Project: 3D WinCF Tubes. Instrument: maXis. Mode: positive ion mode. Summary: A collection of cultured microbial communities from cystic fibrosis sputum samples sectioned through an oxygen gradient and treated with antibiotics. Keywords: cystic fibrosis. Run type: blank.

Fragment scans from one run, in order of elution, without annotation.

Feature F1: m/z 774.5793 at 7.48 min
1. 168.031 137
2. 183.118 239
3. 184.072 999
4. 184.100 246
5. 185.071 135
6. 186.072 135
7. 187.088 132
8. 264.263 139
9. 339.295 188
10. 772.549 170

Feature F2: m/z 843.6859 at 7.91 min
1. 87.043 73
2. 95.081 84
3. 184.071 999
4. 185.077 87
5. 186.075 141
6. 409.223 95
7. 628.571 75
8. 661.606 201
9. 709.054 78
10. 780.534 102

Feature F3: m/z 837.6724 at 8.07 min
1. 184.072 999
2. 185.127 183
3. 297.099 185
4. 575.507 288
5. 576.498 176
6. 577.513 251
7. 577.547 190
8. 597.492 190
9. 655.628 192
10. 782.577 336

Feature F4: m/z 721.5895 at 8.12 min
1. 95.080 114
2. 179.081 121
3. 184.071 999
4. 308.289 150
5. 317.237 112
6. 542.494 167
7. 577.226 135
8. 577.515 479
9. 578.514 125
10. 666.474 267

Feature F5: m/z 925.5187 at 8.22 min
1. 337.275 119
2. 338.278 48
3. 339.292 42
4. 725.544 45
5. 808.587 51
6. 809.593 70
7. 810.579 44
8. 922.009 999
9. 923.013 250
10. 924.014 56

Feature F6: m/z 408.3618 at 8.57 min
1. 86.091 140
2. 87.101 154
3. 105.065 150
4. 124.960 140
5. 147.119 159
6. 184.071 999
7. 185.079 215
8. 264.264 217
9. 266.278 270
10. 366.329 152

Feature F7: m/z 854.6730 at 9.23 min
1. 184.071 999
2. 185.073 170
3. 577.522 240
4. 591.527 223
5. 668.599 199
6. 671.615 216
7. 673.589 192
8. 711.639 251
9. 794.613 423
10. 854.675 179

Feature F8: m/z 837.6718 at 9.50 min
1. 86.093 84
2. 117.066 120
3. 146.982 100
4. 184.071 999
5. 185.073 119
6. 279.084 129
7. 297.096 180
8. 575.507 68
9. 782.580 94
10. 835.577 96

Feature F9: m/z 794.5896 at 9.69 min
1. 86.093 168
2. 146.980 238
3. 184.071 999
4. 185.074 233
5. 605.549 129
6. 651.535 502
7. 652.539 366
8. 666.488 153
9. 738.536 157
10. 792.533 135

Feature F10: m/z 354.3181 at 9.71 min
1. 81.066 82
2. 86.094 89
3. 111.063 78
4. 117.991 74
5. 124.997 372
6. 183.094 79
7. 184.071 999
8. 185.073 101
9. 264.267 595
10. 265.269 141

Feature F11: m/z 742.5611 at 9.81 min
1. 184.072 865
2. 259.077 189
3. 599.502 215
4. 601.515 293
5. 603.534 999
6. 604.539 996
7. 605.554 916
8. 725.553 200
9. 726.566 186
10. 742.561 318

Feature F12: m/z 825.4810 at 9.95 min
1. 164.005 182
2. 184.072 999
3. 222.012 125
4. 289.992 116
5. 305.979 619
6. 687.628 125
7. 689.647 133
8. 766.564 149
9. 822.589 140
10. 825.481 240

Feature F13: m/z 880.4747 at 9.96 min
1. 184.074 170
2. 268.001 165
3. 269.007 170
4. 283.996 212
5. 305.981 999
6. 306.978 315
7. 403.217 155
8. 577.521 296
9. 606.560 174
10. 880.477 692

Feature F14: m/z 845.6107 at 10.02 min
1. 184.070 999
2. 251.085 98
3. 279.085 172
4. 297.099 157
5. 597.481 102
6. 662.611 111
7. 721.469 89
8. 780.554 108
9. 785.594 109
10. 845.610 687

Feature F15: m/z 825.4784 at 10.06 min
1. 86.096 178
2. 184.072 999
3. 185.076 161
4. 206.056 192
5. 305.980 823
6. 306.983 531
7. 307.991 159
8. 541.060 154
9. 767.500 185
10. 825.481 246

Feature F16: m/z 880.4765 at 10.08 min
1. 169.149 163
2. 184.071 330
3. 225.082 150
4. 284.001 330
5. 288.220 189
6. 291.194 154
7. 305.982 999
8. 307.079 186
9. 810.598 150
10. 880.478 176

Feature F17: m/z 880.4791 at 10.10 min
1. 104.103 177
2. 133.081 147
3. 158.124 151
4. 184.069 254
5. 281.979 202
6. 305.979 999
7. 306.033 151
8. 306.978 286
9. 307.078 267
10. 880.484 273

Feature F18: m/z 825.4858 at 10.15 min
1. 104.104 265
2. 184.073 999
3. 225.076 156
4. 305.165 159
5. 305.980 613
6. 459.412 168
7. 639.492 178
8. 823.527 159
9. 823.682 185
10. 825.498 189

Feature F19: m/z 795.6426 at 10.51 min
1. 146.978 425
2. 184.070 999
3. 194.997 216
4. 542.492 412
5. 605.549 211
6. 651.529 243
7. 666.473 383
8. 667.495 292
9. 725.554 292
10. 788.614 248

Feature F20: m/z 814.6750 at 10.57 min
1. 121.097 113
2. 184.072 999
3. 185.074 154
4. 264.269 511
5. 616.600 264
6. 617.607 195
7. 634.616 139
8. 635.613 233
9. 796.667 184
10. 811.606 117

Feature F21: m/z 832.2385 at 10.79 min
1. 184.072 999
2. 221.085 189
3. 225.038 176
4. 239.090 275
5. 299.058 238
6. 355.071 356
7. 356.077 137
8. 415.036 153
9. 651.524 205
10. 829.562 190

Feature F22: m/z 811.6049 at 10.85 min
1. 146.980 394
2. 184.071 999
3. 185.072 289
4. 264.268 340
5. 316.211 170
6. 616.597 279
7. 749.511 195
8. 751.518 480
9. 808.581 174
10. 811.605 312

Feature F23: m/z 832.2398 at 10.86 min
1. 184.070 517
2. 225.040 240
3. 239.094 216
4. 281.043 260
5. 295.102 286
6. 355.068 999
7. 356.076 220
8. 359.030 231
9. 416.034 201
10. 429.093 321

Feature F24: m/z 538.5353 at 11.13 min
1. 142.083 143
2. 180.938 116
3. 264.268 169
4. 281.296 337
5. 282.279 999
6. 283.278 368
7. 283.304 121
8. 299.305 114
9. 341.146 109
10. 538.536 178

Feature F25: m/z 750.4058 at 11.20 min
1. 163.084 116
2. 184.071 174
3. 209.074 91
4. 209.093 110
5. 253.069 409
6. 271.075 114
7. 709.379 999
8. 710.380 620
9. 711.382 351
10. 712.375 245

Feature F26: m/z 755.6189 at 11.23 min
1. 181.048 165
2. 184.072 999
3. 209.083 60
4. 235.056 75
5. 253.069 599
6. 254.075 148
7. 271.081 92
8. 647.453 65
9. 711.374 155
10. 712.383 90

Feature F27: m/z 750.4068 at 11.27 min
1. 145.994 91
2. 181.043 97
3. 253.071 258
4. 271.081 116
5. 615.495 76
6. 616.504 75
7. 709.380 999
8. 710.389 474
9. 711.381 467
10. 712.383 191

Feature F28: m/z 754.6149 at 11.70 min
1. 133.086 71
2. 146.979 78
3. 181.054 67
4. 184.073 999
5. 207.067 105
6. 225.073 85
7. 253.070 496
8. 271.079 85
9. 692.505 68
10. 711.373 87

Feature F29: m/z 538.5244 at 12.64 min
1. 102.087 180
2. 104.002 314
3. 184.071 166
4. 252.268 168
5. 264.267 470
6. 265.275 363
7. 272.971 171
8. 282.279 999
9. 283.282 304
10. 332.003 171

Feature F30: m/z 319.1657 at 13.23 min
1. 134.076 174
2. 159.063 165
3. 182.094 179
4. 207.082 198
5. 213.112 502
6. 236.103 344
7. 237.111 530
8. 278.145 337
9. 279.143 396
10. 319.166 999

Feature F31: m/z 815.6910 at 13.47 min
1. 104.103 121
2. 122.845 123
3. 184.072 999
4. 185.092 117
5. 507.366 144
6. 561.298 160
7. 645.164 125
8. 675.613 183
9. 706.161 131
10. 754.557 131

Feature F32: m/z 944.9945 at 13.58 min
1. 241.922 433
2. 262.884 525
3. 380.863 433
4. 433.970 591
5. 448.808 408
6. 492.856 525
7. 646.022 424
8. 689.317 449
9. 785.774 491
10. 944.999 999
